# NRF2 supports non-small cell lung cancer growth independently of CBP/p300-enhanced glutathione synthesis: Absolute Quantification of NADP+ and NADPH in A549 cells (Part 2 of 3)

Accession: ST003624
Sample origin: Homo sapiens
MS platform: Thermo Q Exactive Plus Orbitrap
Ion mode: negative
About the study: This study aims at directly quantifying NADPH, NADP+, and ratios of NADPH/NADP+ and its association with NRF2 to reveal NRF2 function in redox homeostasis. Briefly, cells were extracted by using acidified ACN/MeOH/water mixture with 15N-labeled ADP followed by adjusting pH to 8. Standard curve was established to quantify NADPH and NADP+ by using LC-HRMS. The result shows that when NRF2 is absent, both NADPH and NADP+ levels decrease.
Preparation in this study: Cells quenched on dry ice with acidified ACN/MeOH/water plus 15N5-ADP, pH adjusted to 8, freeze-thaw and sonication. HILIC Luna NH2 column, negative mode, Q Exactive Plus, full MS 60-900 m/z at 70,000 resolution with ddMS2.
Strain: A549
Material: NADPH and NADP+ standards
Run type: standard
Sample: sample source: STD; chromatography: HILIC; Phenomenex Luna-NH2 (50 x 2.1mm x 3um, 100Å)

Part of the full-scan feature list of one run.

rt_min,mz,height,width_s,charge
1.46,531.000,8.5e4,12,-
1.46,248.997,5.8e4,25,-
1.46,193.014,4.2e4,12,-
1.46,324.983,4.2e4,12,-
1.46,251.980,3.4e4,4,-
1.46,527.323,3.2e4,8,-
1.46,592.971,2.9e4,15,-
1.46,435.276,2.6e4,6,-
1.47,76.970,3.3e5,20,-
1.47,78.919,7.0e4,21,-
1.47,443.983,3.2e4,8,-
1.47,142.975,7.1e4,9,-
1.47,248.978,5.9e4,4,-
1.47,61.990,3.8e4,3,-
1.48,141.012,2.9e5,5,-
1.48,165.041,7.7e4,8,-
1.48,150.003,3.5e4,17,-
1.48,149.061,2.7e4,3,-
1.48,284.268,1.8e5,42,1
1.48,216.982,5.5e4,3,-
1.48,286.974,3.8e4,20,-
1.48,172.111,3.6e4,12,-
1.48,329.270,3.5e4,15,-
1.48,252.151,2.7e4,9,-
1.48,248.960,2.7e4,3,-
1.48,253.217,2.6e4,4,-
1.49,255.233,8.9e5,37,1
1.49,76.970,3.0e5,2,-
1.49,291.008,1.4e5,10,-
1.49,410.988,7.4e4,24,-
1.49,127.006,6.5e4,4,-
1.49,373.011,4.6e4,10,-
1.49,187.018,3.5e4,20,-
1.49,207.030,3.4e4,6,-
1.49,269.248,3.1e4,8,-
1.49,196.903,3.1e4,21,-
1.49,118.030,3.0e4,9,-
1.49,174.059,2.7e4,10,-
1.50,141.022,2.3e5,8,-
1.50,293.176,1.2e5,44,-
1.50,227.201,7.9e4,33,-
1.50,606.987,6.2e4,18,-
1.50,221.046,2.8e4,10,-
1.50,105.046,1.6e5,13,-
1.50,141.025,1.2e5,9,-
1.50,60.020,5.5e4,7,-
1.50,149.046,3.2e4,18,-
1.50,223.029,3.2e4,7,-
1.50,217.035,3.0e4,5,-
1.50,254.091,2.9e4,5,-
1.50,638.946,2.8e4,2,-
1.50,301.239,2.8e4,3,-
1.50,250.145,2.6e4,9,-
1.51,73.030,4.4e5,4,-
1.51,116.973,6.1e4,10,-
1.51,210.008,5.7e4,6,-
1.51,122.023,4.3e4,22,-
1.51,239.060,3.2e4,28,-
1.51,213.150,3.2e4,5,-
1.51,78.966,3.1e4,12,-
1.51,450.000,3.0e4,5,-
1.51,203.030,3.0e4,16,-
1.51,600.970,3.0e4,6,-
1.51,253.075,2.9e4,11,-
1.51,135.971,1.1e6,3,-
1.51,492.991,4.1e4,19,-
1.52,141.012,3.4e5,5,-
1.52,124.002,2.0e5,9,-
1.52,129.006,9.2e4,12,-
1.52,216.982,5.7e4,3,-
1.52,510.967,3.9e4,13,-
1.52,144.025,2.8e4,5,-
1.53,94.981,8.6e5,5,-
1.53,191.035,3.1e4,16,-
1.53,269.213,2.8e4,4,-
1.53,141.012,3.3e5,5,-
1.53,195.051,1.5e5,9,-
1.53,150.003,3.1e4,3,-
1.53,362.982,2.7e4,7,-
1.53,185.118,2.6e4,4,-
1.54,135.971,1.2e6,22,-
1.54,155.002,1.7e5,3,-
1.54,137.025,2.9e4,4,-
1.54,96.976,1.2e5,14,-
1.54,172.101,7.8e4,15,-
1.54,137.967,6.7e4,51,-
1.54,157.944,3.5e4,5,-
1.55,76.970,3.1e5,4,-
1.55,223.029,3.0e4,8,-
1.55,125.043,2.9e4,8,-
1.55,173.013,3.9e4,3,-
1.55,241.217,3.8e4,12,-
1.55,376.987,3.3e4,3,-
1.55,193.035,3.1e4,5,-
1.55,274.060,2.6e4,3,-
1.56,154.941,5.6e4,15,-
1.56,66.011,2.9e4,4,-
1.56,129.020,2.7e4,9,-
1.57,94.981,8.4e5,4,-
1.57,216.973,3.7e4,7,-
1.58,155.002,1.7e5,6,1
1.58,450.000,2.9e4,5,-
1.58,132.982,1.0e6,11,-
1.58,172.082,3.2e5,6,-
1.58,165.056,3.8e4,30,-
1.58,215.995,2.8e4,10,-
1.59,73.030,4.5e5,5,-
1.59,568.977,1.2e5,12,-
1.59,202.980,7.5e4,2,-
1.59,636.965,3.5e4,21,-
1.59,172.954,5.5e4,2,-
1.59,172.950,3.6e4,2,-
1.60,174.985,4.3e4,6,-
1.61,256.996,2.5e5,14,-
1.61,332.982,2.0e5,12,1
1.61,328.985,1.1e5,16,-
1.61,204.971,5.3e4,11,-
1.61,154.954,4.2e4,1,-
1.61,404.970,4.1e4,8,-
1.61,216.976,3.9e4,2,-
1.61,712.951,2.8e4,5,-
1.61,608.970,2.7e4,4,-
1.61,183.993,8.5e5,10,1
1.61,99.007,5.3e5,10,-
1.61,73.030,4.6e5,2,-
1.61,168.016,8.0e4,8,-
1.61,150.983,6.7e4,6,-
1.61,229.050,4.3e4,8,-
1.61,578.992,3.9e4,12,-
1.62,246.981,1.6e5,13,-
1.62,141.983,9.4e4,7,-
1.62,290.971,4.1e4,7,-
1.62,252.970,3.0e4,2,-
1.62,87.045,2.6e4,13,-
1.62,76.970,2.7e5,2,-
1.62,322.967,3.6e4,17,-
1.62,196.903,2.7e4,9,-
1.63,248.978,5.8e4,3,-
1.63,556.943,3.7e4,7,-
1.63,198.954,3.0e4,8,-
1.63,66.012,2.7e4,4,-
1.64,181.010,8.6e5,17,1
1.64,562.960,6.8e4,8,-
1.64,503.005,5.2e4,19,-
1.64,630.948,4.8e4,4,-
1.64,627.019,4.0e4,22,-
1.64,276.931,3.5e4,6,-
1.64,217.034,3.3e4,4,-
1.64,345.016,7.0e4,21,-
1.64,175.001,4.5e4,3,-
1.64,192.911,3.5e4,19,-
1.65,299.013,4.0e4,3,-
1.65,132.982,1.2e6,7,-
1.65,486.974,1.1e5,19,-
1.65,265.996,1.0e5,12,-
1.66,155.947,7.4e5,3,-
1.66,338.999,1.3e5,15,-
1.66,421.002,1.3e5,28,-
1.66,137.987,2.6e4,5,-
1.66,76.970,2.8e5,3,-
1.66,96.978,5.7e4,5,-
1.66,808.969,2.6e4,2,-
1.67,207.030,3.1e4,5,-
1.67,248.080,3.4e4,7,-
1.67,668.925,2.9e4,5,-
1.67,217.037,2.6e4,4,-
1.68,219.175,3.0e4,9,-
1.68,94.981,8.5e5,4,-
1.68,80.965,7.6e4,54,-
1.68,216.971,4.2e4,11,-
1.68,133.986,3.4e4,21,-
1.69,99.007,3.9e5,2,-
1.69,460.988,2.8e4,9,-
1.69,239.060,2.7e4,7,-
1.69,662.907,2.7e4,3,-
1.69,612.934,2.6e4,3,-
1.69,76.970,2.9e5,1,-
1.69,650.981,5.4e4,10,-
1.69,217.031,3.3e4,2,-
1.69,469.029,2.9e4,15,-
1.69,540.054,2.9e4,6,-
1.69,192.965,2.8e4,3,-
1.69,84.991,2.7e4,6,-
1.70,546.020,2.9e4,16,-
1.70,385.002,2.6e4,5,-
1.71,99.007,3.9e5,44,-
1.71,331.000,3.1e4,5,-
1.71,142.018,2.6e4,5,-
1.71,172.103,5.7e4,10,-
1.71,149.011,4.3e4,32,-
1.71,138.934,3.5e4,13,-
1.71,696.989,2.8e4,4,-
1.72,644.963,1.1e5,27,-
1.72,427.018,4.0e4,28,-
1.72,269.248,2.7e4,6,-
1.72,435.276,3.0e4,32,-
1.73,155.947,7.4e5,3,-
1.73,207.030,3.5e4,12,-
1.73,141.032,3.1e4,5,-
1.73,216.978,6.6e4,10,-
1.73,157.054,4.6e4,3,-
1.73,94.030,3.6e4,50,-
1.73,167.035,2.7e4,3,-
1.74,175.043,1.2e6,12,-
1.74,662.103,1.2e5,7,-
1.74,141.005,5.4e4,9,-
1.74,126.997,4.5e4,3,-
1.74,149.025,3.1e4,4,-
1.74,94.981,9.4e5,4,-
1.74,155.947,7.4e5,1,-
1.74,449.291,4.1e4,2,-
1.74,253.075,3.5e4,14,-
1.75,75.009,2.9e4,24,-
1.75,172.081,3.4e5,8,-
1.75,141.026,8.0e4,31,-
1.75,223.029,3.3e4,12,-
1.75,149.046,2.6e4,12,-
1.76,132.982,1.0e6,4,-
1.76,68.014,9.1e4,35,-
1.76,663.106,3.9e4,6,-
1.76,62.986,3.3e4,5,-
1.76,157.087,3.1e4,29,-
1.76,141.023,3.5e5,72,-
1.77,112.986,3.9e5,5,-
1.77,158.912,3.2e4,16,-
1.77,155.002,2.0e5,2,-
1.77,127.006,3.8e4,2,-
1.77,171.139,3.5e4,35,-
1.77,138.020,2.9e4,12,-
1.77,553.339,2.9e4,5,-
1.78,157.054,5.5e4,3,-
1.78,525.308,3.4e4,7,-
1.79,141.012,3.9e5,10,-
1.79,216.980,8.2e4,19,-
1.79,91.030,8.1e4,21,-
1.79,126.997,5.2e4,4,-
1.79,236.105,3.8e4,18,-
1.79,236.166,3.5e4,20,-
1.79,527.323,3.3e4,23,-
1.79,112.986,3.8e5,49,-
1.79,172.950,4.8e4,5,-
1.79,217.033,4.4e4,7,-
1.79,150.002,3.5e4,4,-
1.79,306.026,3.0e4,9,-
1.80,622.005,3.9e4,17,-
1.80,143.108,3.3e4,27,-
1.80,198.954,3.1e4,4,-
1.80,300.965,3.0e4,8,-
1.80,269.185,3.0e4,7,-
1.80,199.107,2.7e4,6,-
1.80,219.175,2.6e4,6,-
1.80,94.981,9.2e5,3,-
1.80,287.151,3.0e4,12,-
1.81,156.991,4.3e5,120,-
1.81,172.081,3.6e5,13,-
1.81,76.970,3.4e5,3,-
1.81,202.978,9.2e4,14,-
1.81,208.065,4.1e4,29,-
1.81,128.010,3.1e4,4,-
1.81,204.026,2.7e4,4,-
1.82,132.982,1.2e6,3,-
1.82,199.171,9.1e4,67,-
1.82,87.045,3.9e4,4,-
1.82,155.947,9.0e5,2,-
1.82,125.043,3.8e4,15,-
1.82,293.946,3.3e4,3,-
1.83,143.021,4.0e5,45,-
1.83,172.098,1.1e5,14,-
1.83,80.917,6.7e4,68,-
1.83,158.989,4.2e4,25,-
1.83,247.041,4.2e4,57,-
1.83,509.313,3.5e4,31,-
1.83,157.994,3.3e4,12,-
1.83,497.992,3.2e4,4,-
1.83,225.024,2.9e4,16,-
1.83,199.988,1.5e5,54,-
1.83,98.972,3.7e4,14,-
1.83,192.964,3.5e4,3,-
1.83,513.308,3.0e4,10,-
1.84,217.029,6.2e4,3,-
1.84,235.083,4.1e4,17,-
1.84,175.954,2.9e4,2,-
1.84,492.991,2.6e4,7,-
1.84,172.096,2.8e5,21,-
1.84,216.973,5.0e4,3,-
1.84,559.951,3.1e4,4,-
1.85,217.036,6.3e4,3,-
1.85,396.983,3.2e4,32,-
1.85,127.006,3.0e4,4,-
1.85,216.935,2.6e4,15,-
1.85,132.982,1.2e6,3,-
1.85,367.997,3.7e4,22,-
1.85,336.898,3.4e4,7,-
1.85,714.933,3.3e4,5,-
1.85,379.989,3.2e4,6,-
1.85,138.934,3.2e4,9,-
1.86,76.970,3.3e5,3,-
1.86,533.985,5.3e4,6,-
1.86,174.985,5.3e4,16,-
1.86,126.997,4.6e4,1,-
1.86,630.948,3.6e4,10,-
1.86,77.970,2.7e4,9,-
1.87,83.025,3.1e5,11,-
1.87,202.978,9.9e4,11,-
1.87,802.951,4.0e4,3,-
1.87,216.899,2.6e4,4,-
1.88,73.030,4.9e5,10,-
1.88,496.988,1.5e5,51,-
1.88,157.054,5.6e4,6,-
1.88,174.984,5.5e4,5,-
1.88,203.001,3.6e4,12,-
1.88,161.981,2.7e4,9,-
1.88,94.981,9.5e5,4,-
1.88,155.947,8.0e5,4,-
1.88,482.973,6.0e4,5,-
1.88,138.988,5.7e4,16,-
1.88,194.989,4.2e4,35,-
1.88,400.969,4.0e4,24,-
1.88,796.935,3.7e4,4,-
1.88,213.150,3.0e4,2,-
1.89,129.056,7.0e4,46,-
1.89,286.995,3.2e4,12,-
1.89,89.025,1.8e5,69,-
1.89,288.984,3.5e4,8,-
1.89,199.007,3.2e4,7,-
1.89,137.987,2.8e4,9,-
1.89,149.061,2.7e4,8,-
1.90,141.012,3.4e5,6,-
1.90,172.082,2.6e5,7,-
1.90,217.039,5.8e4,2,-
1.90,216.973,4.0e4,2,-
1.90,459.000,3.8e4,4,-
1.90,186.113,3.4e4,51,-
1.90,261.186,3.1e4,30,-
1.90,175.047,2.7e4,13,-
1.90,201.979,3.3e4,12,-
1.90,163.040,2.6e4,2,-
1.91,154.943,5.7e4,22,-
1.91,145.051,3.7e4,2,-
1.91,223.001,3.4e4,19,-
1.91,191.035,3.2e4,12,-
1.91,122.023,3.0e4,5,-
1.91,155.947,8.2e5,2,-
1.91,217.036,4.4e4,2,-
1.91,126.997,4.0e4,3,-
1.91,62.986,2.6e4,2,-
1.92,217.050,3.7e4,3,-
1.92,109.041,2.8e4,6,-
1.92,160.008,2.6e4,2,-
1.92,135.971,9.0e5,3,-
1.92,76.970,3.2e5,4,-
1.92,234.983,4.4e4,16,-
1.92,285.047,2.9e4,11,-
1.92,87.045,2.8e4,9,-
1.93,73.030,5.1e5,6,-
1.93,299.024,4.2e4,3,-
1.93,254.091,2.8e4,7,-
1.93,210.977,3.7e4,6,-
1.93,241.217,3.1e4,9,-
1.94,202.978,9.7e4,12,-
1.94,217.033,6.5e4,3,-
1.94,264.946,6.0e4,28,-
1.94,428.964,4.5e4,16,-
1.94,427.018,2.8e4,5,-
1.95,132.982,1.4e6,4,-
1.95,216.982,1.1e5,24,-
1.95,216.970,5.6e4,3,-
1.95,209.934,5.6e4,39,-
1.95,492.964,3.6e4,8,-
1.95,665.917,3.3e4,5,-
1.95,185.119,2.8e4,5,-
1.95,96.978,2.7e4,2,-
1.95,293.892,2.6e4,9,-
1.95,155.947,8.2e5,2,-
1.95,621.002,1.4e5,55,-
1.95,521.958,3.1e4,2,-
1.95,223.029,2.8e4,2,-
1.95,199.134,2.7e4,4,-
1.96,217.026,1.0e5,4,-
1.96,154.954,5.5e4,7,-
1.96,141.030,4.9e4,5,-
1.96,172.104,3.8e4,5,-
1.96,653.936,3.7e4,4,-
1.96,209.045,3.6e4,38,-
1.96,383.014,3.4e4,8,-
1.96,101.061,3.2e4,21,-
1.96,211.099,2.8e4,2,-
1.96,276.931,2.7e4,6,-
1.96,336.898,2.7e4,6,-
1.96,157.054,5.1e4,3,-
1.97,155.947,8.1e5,3,-
1.97,174.985,5.4e4,3,-
1.97,126.997,4.4e4,11,-
1.97,149.046,3.7e4,9,-
1.97,115.031,2.9e4,11,-
1.98,376.987,6.2e4,11,-
1.98,578.991,4.0e4,2,-
1.98,615.988,3.6e4,22,-
1.98,650.953,3.2e4,7,-
1.98,117.056,3.0e4,9,-
